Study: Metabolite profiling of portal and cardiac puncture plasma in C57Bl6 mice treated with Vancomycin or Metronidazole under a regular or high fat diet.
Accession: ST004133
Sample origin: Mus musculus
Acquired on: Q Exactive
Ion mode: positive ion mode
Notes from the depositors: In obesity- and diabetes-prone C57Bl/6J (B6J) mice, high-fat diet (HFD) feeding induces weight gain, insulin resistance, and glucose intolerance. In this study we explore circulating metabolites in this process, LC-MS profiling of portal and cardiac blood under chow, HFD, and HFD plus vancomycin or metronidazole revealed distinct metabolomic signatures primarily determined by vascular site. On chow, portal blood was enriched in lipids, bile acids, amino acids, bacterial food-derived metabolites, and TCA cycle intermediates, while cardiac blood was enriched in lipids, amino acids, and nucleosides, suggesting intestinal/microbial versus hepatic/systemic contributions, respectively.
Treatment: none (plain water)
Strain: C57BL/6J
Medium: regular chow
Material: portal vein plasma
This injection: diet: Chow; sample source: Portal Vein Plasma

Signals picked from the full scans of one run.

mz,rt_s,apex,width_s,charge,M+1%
258.076,314,4.2e5,8,-,-
505.386,314,2.0e5,3,2,71
141.000,315,4.2e5,6,-,-
624.939,315,2.6e5,7,-,-
515.363,315,1.8e5,7,-,-
238.092,315,5.5e5,5,1,11
624.437,315,3.2e5,9,1,35
178.089,316,5.1e5,5,-,-
114.091,316,3.6e5,14,-,-
260.073,316,1.5e6,9,-,-
595.417,317,3.1e5,8,2,76
176.091,317,2.2e5,10,-,-
80.024,318,2.6e6,4,1,11
79.019,318,8.1e5,3,-,-
257.111,318,3.2e5,4,1,17
279.093,318,1.7e5,5,-,-
79.018,318,8.2e5,6,-,-
80.024,318,2.4e6,1,-,-
704.491,318,2.4e5,8,2,78
277.087,320,2.0e6,7,1,10
550.625,320,8.2e5,4,1,44
122.096,321,3.7e5,64,-,-
566.396,321,2.7e5,6,2,57
233.062,321,8.4e5,8,-,-
196.153,321,2.8e5,25,-,-
80.020,321,8.6e5,4,-,-
211.043,321,3.2e5,12,-,-
675.470,321,2.9e5,8,2,70
522.594,321,1.9e5,3,1,42
100.075,322,2.2e5,64,-,-
83.060,322,9.2e5,37,-,-
509.696,322,2.0e5,6,1,9
190.049,323,1.4e6,3,1,10
222.078,323,3.2e5,8,-,-
267.135,323,3.0e5,8,1,16
130.049,323,2.8e5,8,-,-
646.450,323,3.0e5,8,-,-
265.153,323,1.7e5,6,-,-
527.400,323,2.5e5,4,2,59
215.092,324,1.9e6,76,1,5
244.060,324,7.6e5,6,1,8
182.128,324,6.2e5,4,1,13
340.100,324,7.9e5,7,-,-
362.082,324,3.4e5,5,1,24
460.308,325,2.1e5,6,-,-
173.077,325,1.9e5,16,-,-
727.005,325,1.7e5,6,1,10
144.981,325,6.3e5,47,1,7
646.952,325,2.0e5,7,-,-
201.983,325,2.4e6,5,-,-
220.062,325,7.0e5,8,1,10
364.119,325,3.1e5,2,-,-
537.376,325,1.8e5,7,-,-
157.096,325,1.7e5,5,-,-
203.034,325,3.0e5,5,-,-
617.429,325,2.7e5,7,1,27
203.978,325,2.0e5,5,-,-
219.009,326,2.2e5,5,-,-
726.504,326,1.9e5,6,-,-
120.011,326,1.6e5,5,-,-
74.096,326,2.5e6,13,-,-
80.024,326,1.8e6,6,-,-
168.112,326,2.2e5,4,-,-
183.112,326,4.3e5,5,1,14
617.931,326,2.0e5,8,-,-
80.020,327,6.7e5,3,-,-
465.166,327,4.5e5,3,1,21
285.103,327,1.8e5,4,-,-
697.984,327,2.2e5,7,-,-
708.141,327,1.4e6,4,1,36
125.070,327,7.1e5,1,-,-
181.052,327,3.5e5,5,-,-
260.051,327,3.4e5,5,-,-
291.103,327,2.3e5,4,1,14
155.053,327,9.6e5,3,-,-
248.062,328,8.3e5,3,1,9
312.128,328,2.4e5,4,-,-
451.154,328,2.4e5,3,1,19
141.003,328,2.3e5,6,-,-
74.096,329,2.2e6,1,-,-
226.081,329,1.5e6,5,1,10
204.085,329,1.2e6,13,-,-
222.096,329,1.0e6,13,1,9
798.533,329,1.9e5,3,1,46
80.020,329,5.9e5,5,-,-
118.064,329,3.3e5,73,-,-
112.050,329,2.9e5,5,-,-
781.586,329,2.5e5,9,-,-
697.483,329,2.3e5,8,1,35
74.096,330,2.1e6,1,-,-
774.536,330,1.4e6,3,1,48
588.409,330,2.0e5,8,-,-
772.520,330,2.3e5,3,1,54
138.054,330,1.9e5,13,-,-
524.371,330,1.6e5,6,1,22
140.106,330,2.8e5,13,-,-
74.096,331,1.9e6,2,-,-
752.551,331,1.9e6,3,1,47
762.536,331,2.6e5,3,1,49
367.235,331,1.9e5,5,1,32
159.112,331,7.7e5,5,1,10
327.199,331,2.2e5,6,-,-
333.199,331,1.9e5,5,1,18
83.168,331,1.8e5,2,-,-
344.225,332,2.0e6,6,1,16
668.463,332,2.3e5,7,2,76
214.080,332,1.7e5,9,-,-
790.531,332,2.4e6,3,1,51
549.413,332,2.5e5,3,1,33
788.515,332,2.1e5,4,1,55
724.521,333,1.7e6,3,1,46
722.506,333,3.2e5,3,1,51
778.567,333,2.5e6,4,1,49
387.355,333,2.2e5,3,1,25
139.042,333,1.9e5,5,-,-
136.061,333,7.7e5,2,1,7
505.358,333,1.7e5,4,-,-
360.336,333,1.1e6,4,1,25
80.020,333,4.9e5,5,-,-
782.598,334,6.0e5,5,1,44
388.391,334,5.1e5,3,1,27
505.024,334,1.8e5,5,-,-
385.086,334,2.0e6,4,1,17
780.581,334,6.2e5,9,-,-
267.153,334,5.9e5,7,1,13
84.944,334,3.2e5,1,-,-
428.246,334,2.3e5,9,-,-
84.943,334,2.2e5,3,-,-
786.497,334,1.7e5,4,-,-
762.499,334,3.3e5,4,1,59
754.567,335,1.0e6,4,1,46
750.535,335,1.7e6,7,1,48
186.075,335,3.5e5,13,-,-
726.537,336,6.4e5,3,1,46
728.552,336,6.4e5,4,1,44
342.370,336,2.3e5,3,-,-
738.501,336,8.7e5,3,1,52
332.306,336,3.5e5,4,1,20
771.564,336,2.7e5,4,1,61
756.580,337,2.1e5,6,-,-
639.442,337,2.1e5,9,2,71
700.521,337,6.1e5,3,1,44
745.492,337,3.4e5,3,1,52
307.163,337,2.4e5,3,1,23
164.073,337,1.8e5,4,-,-
79.019,338,3.1e5,3,-,-
758.597,338,5.6e5,3,1,54
82.726,338,1.9e5,3,-,-
539.046,338,1.9e5,4,-,-
366.289,338,6.2e5,4,1,26
276.068,338,2.4e5,4,1,18
173.091,338,6.8e5,5,1,9
746.557,339,9.3e5,3,1,29
155.081,339,1.9e5,6,-,-
516.298,339,1.6e5,7,-,-
185.127,339,6.6e5,4,1,13
368.286,339,2.1e5,4,1,24
581.329,339,2.6e5,4,1,33
393.308,339,1.8e5,3,1,23
394.182,339,1.6e5,7,-,-
730.568,340,1.2e6,3,1,52
519.699,340,1.9e5,6,1,11
760.612,340,1.8e5,4,1,57
74.096,340,2.5e6,11,-,-
732.582,340,4.0e5,3,1,44
714.501,340,3.2e5,3,-,-
214.084,340,2.3e5,7,-,-
690.475,340,1.9e5,8,2,72
226.142,340,8.4e5,7,1,14
428.186,340,6.2e5,4,1,16
270.313,341,4.6e5,4,1,20
677.241,341,3.3e5,5,1,44
348.323,341,2.5e5,7,1,27
571.425,341,2.5e5,4,2,80
704.552,341,2.1e5,3,1,38
702.537,341,3.1e5,4,1,40
184.143,342,2.0e5,4,-,-
254.158,342,2.9e5,13,-,-
366.099,342,2.5e5,2,-,-
340.355,343,1.6e6,5,1,24
374.339,343,4.2e5,4,1,28
80.020,343,4.0e5,24,-,-
130.158,344,1.4e6,39,-,-
262.178,344,3.3e5,7,1,23
361.271,344,2.6e5,3,1,27
468.438,344,5.2e5,3,1,32
661.455,344,1.9e5,9,-,-
301.080,345,1.9e5,5,-,-
500.352,345,1.6e5,7,-,-
157.060,345,7.5e5,4,1,6
335.092,345,6.1e5,5,-,-
130.158,346,1.7e6,2,-,-
256.298,346,2.1e5,5,-,-
193.063,346,2.0e5,7,-,-
79.018,346,2.9e5,6,-,-
365.241,346,1.7e5,3,1,26
417.072,346,1.7e5,4,-,-
712.488,347,1.7e5,7,2,83
346.308,347,1.7e6,4,1,26
516.191,347,1.0e6,5,1,28
440.407,347,1.0e6,3,1,28
312.324,347,3.6e5,7,1,26
515.207,347,2.8e5,3,1,20
788.536,347,2.3e5,3,1,61
534.375,347,1.8e5,7,1,20
314.339,347,1.7e5,5,1,30
258.107,348,7.6e5,5,1,15
155.081,348,2.9e5,4,-,-
280.088,348,2.7e5,6,-,-
130.158,348,2.7e6,2,-,-
112.050,348,8.3e5,5,1,6
126.054,348,1.9e5,54,-,-
228.267,349,1.9e6,4,1,16
173.091,349,1.3e6,5,-,-
166.071,349,1.1e6,1,-,-
259.200,349,2.4e5,7,-,-
342.370,350,9.3e5,5,1,24
340.391,350,8.5e5,3,1,27
593.438,350,2.5e5,4,2,72
388.251,350,1.6e6,5,1,19
139.049,350,1.2e6,1,-,-
136.042,350,6.0e5,4,1,6
171.148,350,5.3e5,70,-,-
198.184,350,4.9e5,73,-,-
372.240,350,2.4e5,3,1,27
358.225,350,1.9e5,3,1,32
102.127,351,5.2e5,34,-,-
364.118,351,4.7e5,2,-,-
296.043,351,2.0e5,21,-,-
205.067,351,1.9e5,5,-,-
342.137,351,1.6e5,2,-,-
203.051,351,1.6e6,5,1,4
139.049,351,1.4e6,3,1,6
188.053,351,5.3e5,3,-,-
272.256,351,1.7e5,3,1,22
337.209,352,2.0e5,4,1,26
515.027,352,1.7e5,7,-,-
258.277,352,5.4e5,3,1,19
244.077,352,1.3e6,5,1,8
102.127,352,5.9e5,3,-,-
472.272,352,5.9e5,7,1,24
300.287,352,5.8e5,3,1,20
186.221,352,3.0e5,16,1,14
242.282,352,3.0e5,4,1,19
321.113,352,2.7e5,8,-,-
211.043,352,2.2e5,6,-,-
312.360,353,6.2e5,3,1,27
173.077,353,2.2e5,20,-,-
200.236,353,1.2e6,4,1,15
328.318,353,2.2e5,4,-,-
169.075,354,2.9e5,3,-,-
277.087,354,4.4e5,5,1,14
318.277,354,3.9e5,4,1,22
314.339,354,2.0e5,7,1,28
302.303,354,3.1e5,3,1,20
212.117,355,2.8e6,3,1,14
245.184,355,1.2e6,6,1,14
348.323,355,6.6e5,5,1,31
430.386,355,2.2e5,3,1,31
226.142,355,1.2e6,7,1,13
570.116,355,1.9e6,3,1,27
102.127,356,6.6e5,2,-,-
246.093,356,3.8e5,4,-,-
323.194,356,3.6e5,3,1,20
284.329,356,6.5e5,3,1,21
311.051,357,2.3e5,4,1,15
224.111,357,1.7e5,6,-,-
230.246,357,8.7e5,3,1,16
102.127,357,7.2e5,1,-,-
615.450,357,2.6e5,4,2,58
331.037,357,2.1e5,4,-,-
231.169,357,2.5e6,5,1,11
216.031,357,1.7e6,4,1,8
369.136,357,2.7e5,3,1,17
182.047,357,2.0e5,5,-,-
87.055,358,2.6e5,27,-,-
278.246,358,5.4e5,3,1,20
158.026,358,1.1e6,23,-,-
172.205,358,2.3e5,3,1,16
529.703,358,1.7e5,7,3,83
474.253,359,2.5e5,3,1,26
339.204,359,5.6e5,3,1,23
156.032,360,6.1e5,5,-,-
314.303,360,3.0e5,3,1,21
460.237,360,2.3e5,3,1,23
509.157,360,9.1e5,4,1,18
320.292,360,1.8e5,4,1,23
218.047,360,1.4e6,4,1,9
245.094,360,6.1e5,5,-,-
282.047,361,2.8e5,5,1,12
130.060,361,5.9e5,4,1,6
630.164,362,3.1e5,2,1,34
467.809,362,5.1e5,3,-,-
182.189,362,2.5e5,5,1,18
469.807,362,2.0e5,3,-,-
353.220,362,1.7e6,3,1,23
202.215,362,6.4e5,3,1,15
186.221,362,5.0e5,3,1,16
262.036,362,1.7e5,4,-,-
465.811,363,4.9e5,3,-,-
195.148,363,3.6e5,3,-,-
463.813,363,1.8e5,3,-,-
773.154,363,5.3e5,2,1,44
139.020,363,2.5e5,3,-,-
96.769,363,2.3e5,3,-,-
391.072,363,2.0e5,3,-,-
135.101,363,2.4e5,67,-,-
306.240,363,1.9e5,3,-,-
131.155,364,4.0e5,4,-,-
510.355,364,1.9e5,2,-,-
409.063,364,1.1e6,3,1,19
425.037,364,4.9e5,3,1,16
302.212,364,5.5e5,3,1,21
295.285,364,2.0e5,2,-,-
157.169,364,1.8e5,2,-,-
637.463,364,2.1e5,4,2,82
231.115,365,7.7e5,62,-,-
163.132,365,6.8e5,71,-,-
246.093,365,1.7e5,5,-,-
143.153,365,1.8e5,64,-,-
144.981,365,2.2e6,15,-,-
124.086,365,4.4e5,21,-,-
140.070,365,3.2e5,4,-,-
228.267,365,2.9e5,3,1,18
171.185,365,2.9e5,30,-,-
183.091,365,2.2e5,3,-,-
146.979,366,1.4e6,21,-,-
432.277,366,1.4e6,4,-,-
250.078,366,1.3e6,5,1,10
102.127,366,8.2e5,8,-,-
202.052,366,5.6e5,3,1,8
319.220,366,2.9e5,5,1,16
130.154,366,3.6e5,1,-,-
300.197,366,8.1e5,3,1,15
433.281,366,2.9e5,4,-,-
430.227,367,1.1e6,3,1,21
100.111,367,1.8e5,66,-,-
145.169,367,1.7e5,37,-,-
228.096,367,1.3e6,4,1,10
102.127,367,8.4e5,1,-,-
628.323,367,4.2e5,3,1,33
101.070,367,4.7e5,17,-,-
300.287,367,4.5e5,3,1,18
477.167,367,3.2e5,3,1,18
254.210,367,2.1e5,3,1,16
274.089,367,1.9e5,3,1,21
521.254,368,1.8e5,4,-,-
173.106,368,1.9e6,3,1,13
223.106,368,1.6e6,4,1,11
124.086,368,4.8e5,3,-,-
338.084,368,3.5e5,6,1,16
245.087,369,1.7e5,4,-,-
516.298,369,1.0e6,6,1,24
102.127,369,8.8e5,2,-,-
173.077,369,3.2e5,5,-,-
292.225,369,2.1e5,3,1,21
144.981,370,2.2e6,6,-,-
124.075,370,4.2e5,3,1,9
86.059,370,6.6e5,4,-,-
139.122,370,2.4e5,24,-,-
221.044,370,2.1e5,3,-,-
214.084,370,2.0e5,2,-,-
132.047,370,1.7e5,3,-,-
104.061,371,1.7e6,1,-,-
102.127,371,8.2e5,3,-,-
124.086,371,4.7e5,2,-,-
79.023,371,2.7e5,4,-,-
274.181,371,2.6e5,2,-,-
659.476,371,1.9e5,2,-,-
277.087,371,1.1e6,3,1,12
474.202,371,6.6e5,2,-,-
144.174,371,2.4e5,2,-,-
120.065,371,2.2e5,6,-,-
232.062,371,2.0e6,3,1,10
365.102,371,1.8e6,3,1,13
204.091,371,7.3e5,1,-,-
391.281,371,2.4e5,69,-,-
105.064,372,4.5e5,1,-,-
79.022,372,4.2e5,2,-,-
246.071,372,3.8e5,1,-,-
353.097,372,3.6e5,2,-,-
343.121,372,1.5e6,2,-,-
216.084,372,8.2e5,75,-,-
546.161,372,2.5e5,1,-,-
204.010,372,9.2e5,2,-,-
369.381,373,1.2e6,3,-,-
78.045,373,5.1e5,2,-,-
78.045,373,1.4e6,2,-,-
91.053,373,9.3e5,2,-,-
640.579,374,1.7e6,1,-,-
208.042,374,1.7e6,2,-,-
408.448,374,7.1e5,4,-,-
118.064,374,1.8e6,4,-,-
77.037,374,1.7e6,2,-,-
107.048,374,9.8e5,3,-,-
123.060,374,7.8e5,3,-,-
160.144,374,2.1e6,2,-,-
246.071,374,1.4e6,2,-,-
120.056,374,9.0e5,3,-,-
160.202,374,5.6e5,5,-,-
